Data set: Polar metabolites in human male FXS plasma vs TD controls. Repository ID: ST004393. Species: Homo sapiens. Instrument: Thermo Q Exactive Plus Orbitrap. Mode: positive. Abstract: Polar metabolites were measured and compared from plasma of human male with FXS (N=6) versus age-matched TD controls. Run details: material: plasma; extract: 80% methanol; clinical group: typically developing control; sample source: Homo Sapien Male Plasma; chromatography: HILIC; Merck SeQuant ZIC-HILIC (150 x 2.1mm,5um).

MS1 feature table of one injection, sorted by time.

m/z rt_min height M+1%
965.935 8.17 3.8e5 -
169.986 8.17 3.4e5 -
294.202 8.17 2.9e5 -
142.134 8.17 2.3e5 -
105.122 8.17 2.2e5 -
881.947 8.17 2.1e5 -
147.067 8.17 2.0e5 -
147.058 8.17 1.9e5 -
91.055 8.17 1.6e5 -
103.123 8.17 1.6e5 -
294.060 8.17 1.4e5 -
170.055 8.17 1.2e5 -
204.179 8.17 1.2e5 -
252.191 8.17 1.1e5 -
218.128 8.19 3.8e5 -
225.053 8.19 3.4e5 -
85.029 8.19 3.3e5 -
89.108 8.19 2.9e5 -
986.276 8.19 2.4e5 -
79.042 8.19 2.1e5 -
530.787 8.19 2.1e5 -
986.498 8.19 2.1e5 -
111.044 8.19 1.9e5 -
337.096 8.19 1.8e5 -
128.018 8.19 1.6e5 -
456.106 8.19 1.4e5 -
161.128 8.19 1.3e5 -
146.129 8.19 1.3e5 -
112.076 8.19 1.3e5 -
124.076 8.19 1.1e5 -
293.145 8.19 9.4e4 -
95.013 8.19 9.2e4 -
125.082 8.19 8.8e4 -
103.087 8.22 4.7e5 -
144.982 8.22 4.0e5 -
80.050 8.22 3.8e5 -
180.113 8.22 3.7e5 -
193.097 8.22 3.6e5 -
191.040 8.22 3.2e5 -
191.186 8.22 3.1e5 -
